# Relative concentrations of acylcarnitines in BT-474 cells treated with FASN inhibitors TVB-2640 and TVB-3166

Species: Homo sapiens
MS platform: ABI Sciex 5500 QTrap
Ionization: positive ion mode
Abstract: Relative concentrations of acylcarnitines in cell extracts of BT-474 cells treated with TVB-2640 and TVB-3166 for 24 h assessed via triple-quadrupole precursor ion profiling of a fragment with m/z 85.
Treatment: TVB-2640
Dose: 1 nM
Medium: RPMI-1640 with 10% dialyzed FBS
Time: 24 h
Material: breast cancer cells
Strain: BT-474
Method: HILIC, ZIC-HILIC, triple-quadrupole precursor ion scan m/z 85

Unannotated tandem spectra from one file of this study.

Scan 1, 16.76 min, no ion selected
|| MZ || Relative ||
|| 185.7 || 500 ||
|| 186.1 || 500 ||
|| 187.1 || 500 ||
|| 194.4 || 749 ||
|| 201.3 || 749 ||
|| 205.3 || 500 ||
|| 205.6 || 500 ||
|| 207.1 || 500 ||
|| 208.3 || 500 ||
|| 210.9 || 749 ||
|| 215.7 || 749 ||
|| 227.9 || 500 ||
|| 230.8 || 749 ||
|| 237.0 || 500 ||
|| 252.3 || 999 ||
|| 258.5 || 500 ||
|| 277.4 || 749 ||
|| 314.1 || 749 ||

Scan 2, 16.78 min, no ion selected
|| MZ || Relative ||
|| 185.9 || 999 ||
|| 186.3 || 285 ||
|| 202.8 || 571 ||
|| 206.3 || 285 ||
|| 207.8 || 285 ||
|| 211.0 || 571 ||
|| 216.9 || 285 ||
|| 225.2 || 428 ||
|| 228.3 || 428 ||
|| 240.2 || 285 ||
|| 242.8 || 285 ||
|| 255.9 || 285 ||
|| 257.0 || 285 ||
|| 258.6 || 571 ||
|| 280.3 || 285 ||
|| 302.5 || 285 ||
|| 316.1 || 285 ||
|| 345.5 || 285 ||

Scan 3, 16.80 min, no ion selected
|| MZ || Relative ||
|| 186.2 || 666 ||
|| 190.3 || 999 ||
|| 207.9 || 666 ||
|| 208.3 || 666 ||
|| 208.7 || 666 ||
|| 209.4 || 999 ||
|| 216.3 || 666 ||
|| 228.1 || 666 ||
|| 231.2 || 666 ||
|| 242.4 || 666 ||
|| 262.7 || 666 ||
|| 285.2 || 999 ||
|| 288.5 || 666 ||
|| 307.1 || 666 ||
|| 313.1 || 666 ||
|| 330.2 || 999 ||
|| 333.5 || 666 ||
|| 339.4 || 666 ||

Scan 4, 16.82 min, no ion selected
|| MZ || Relative ||
|| 188.2 || 666 ||
|| 188.6 || 666 ||
|| 195.3 || 666 ||
|| 202.7 || 666 ||
|| 207.7 || 666 ||
|| 210.9 || 999 ||
|| 211.2 || 666 ||
|| 215.3 || 666 ||
|| 237.7 || 666 ||
|| 270.2 || 666 ||
|| 271.3 || 999 ||
|| 281.3 || 666 ||
|| 398.3 || 666 ||
|| 399.2 || 999 ||
|| 400.3 || 666 ||
|| 404.5 || 999 ||
|| 416.4 || 666 ||
|| 419.4 || 666 ||

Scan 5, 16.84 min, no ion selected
|| MZ || Relative ||
|| 190.3 || 400 ||
|| 196.3 || 999 ||
|| 211.3 || 599 ||
|| 228.0 || 400 ||
|| 228.5 || 400 ||
|| 248.5 || 400 ||
|| 270.9 || 400 ||
|| 276.3 || 400 ||
|| 280.4 || 599 ||
|| 290.7 || 400 ||
|| 293.2 || 599 ||
|| 301.7 || 799 ||
|| 313.5 || 400 ||
|| 316.5 || 400 ||
|| 341.3 || 400 ||
|| 360.1 || 599 ||
|| 402.0 || 599 ||
|| 419.1 || 599 ||

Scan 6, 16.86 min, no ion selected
|| MZ || Relative ||
|| 190.3 || 999 ||
|| 195.0 || 666 ||
|| 202.1 || 333 ||
|| 208.0 || 333 ||
|| 210.8 || 333 ||
|| 211.1 || 666 ||
|| 213.3 || 333 ||
|| 216.8 || 999 ||
|| 217.4 || 999 ||
|| 227.9 || 999 ||
|| 230.2 || 666 ||
|| 253.4 || 666 ||
|| 256.1 || 666 ||
|| 287.3 || 666 ||
|| 318.0 || 999 ||
|| 401.6 || 666 ||
|| 419.2 || 666 ||
|| 419.6 || 999 ||

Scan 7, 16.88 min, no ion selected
|| MZ || Relative ||
|| 186.4 || 400 ||
|| 188.1 || 200 ||
|| 188.3 || 599 ||
|| 193.0 || 200 ||
|| 194.3 || 200 ||
|| 211.1 || 599 ||
|| 213.2 || 999 ||
|| 214.1 || 400 ||
|| 235.0 || 400 ||
|| 237.8 || 599 ||
|| 285.5 || 400 ||
|| 290.0 || 400 ||
|| 298.1 || 799 ||
|| 303.0 || 400 ||
|| 316.4 || 599 ||
|| 324.3 || 400 ||
|| 392.1 || 400 ||
|| 399.6 || 400 ||

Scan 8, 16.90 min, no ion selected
|| MZ || Relative ||
|| 185.0 || 999 ||
|| 185.2 || 999 ||
|| 186.0 || 500 ||
|| 188.9 || 500 ||
|| 189.2 || 500 ||
|| 190.1 || 749 ||
|| 208.0 || 999 ||
|| 208.4 || 999 ||
|| 213.2 || 500 ||
|| 225.2 || 500 ||
|| 262.0 || 500 ||
|| 279.2 || 500 ||
|| 288.3 || 749 ||
|| 303.5 || 500 ||
|| 306.4 || 749 ||
|| 308.6 || 500 ||
|| 322.1 || 500 ||
|| 416.3 || 749 ||

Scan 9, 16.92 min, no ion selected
|| MZ || Relative ||
|| 185.4 || 400 ||
|| 197.0 || 400 ||
|| 201.8 || 400 ||
|| 210.7 || 400 ||
|| 225.4 || 400 ||
|| 228.0 || 999 ||
|| 234.4 || 799 ||
|| 241.2 || 400 ||
|| 242.2 || 400 ||
|| 255.3 || 400 ||
|| 262.2 || 599 ||
|| 274.5 || 400 ||
|| 279.9 || 400 ||
|| 281.2 || 400 ||
|| 288.3 || 400 ||
|| 313.5 || 400 ||
|| 353.1 || 400 ||
|| 373.3 || 400 ||

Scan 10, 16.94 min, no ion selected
|| MZ || Relative ||
|| 185.5 || 400 ||
|| 191.3 || 400 ||
|| 202.6 || 799 ||
|| 205.0 || 400 ||
|| 207.9 || 599 ||
|| 208.4 || 999 ||
|| 211.2 || 400 ||
|| 212.2 || 400 ||
|| 214.5 || 400 ||
|| 216.6 || 400 ||
|| 228.3 || 400 ||
|| 242.0 || 400 ||
|| 296.2 || 599 ||
|| 315.3 || 400 ||
|| 318.4 || 400 ||
|| 323.1 || 400 ||
|| 337.1 || 400 ||
|| 359.5 || 400 ||

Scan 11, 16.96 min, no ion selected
|| MZ || Relative ||
|| 196.5 || 333 ||
|| 199.8 || 333 ||
|| 200.3 || 333 ||
|| 202.3 || 666 ||
|| 205.1 || 666 ||
|| 206.6 || 333 ||
|| 208.0 || 333 ||
|| 208.2 || 333 ||
|| 211.2 || 999 ||
|| 212.2 || 333 ||
|| 216.8 || 666 ||
|| 227.5 || 666 ||
|| 227.9 || 333 ||
|| 230.2 || 333 ||
|| 232.2 || 666 ||
|| 235.1 || 666 ||
|| 278.0 || 999 ||
|| 280.2 || 666 ||

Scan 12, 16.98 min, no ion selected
|| MZ || Relative ||
|| 185.0 || 999 ||
|| 200.8 || 666 ||
|| 203.0 || 666 ||
|| 208.1 || 666 ||
|| 208.3 || 999 ||
|| 211.0 || 666 ||
|| 211.2 || 666 ||
|| 226.1 || 666 ||
|| 246.0 || 666 ||
|| 256.3 || 666 ||
|| 271.1 || 666 ||
|| 292.3 || 666 ||
|| 295.3 || 999 ||
|| 299.1 || 999 ||
|| 304.2 || 666 ||
|| 325.0 || 666 ||
|| 405.0 || 666 ||
|| 419.1 || 666 ||
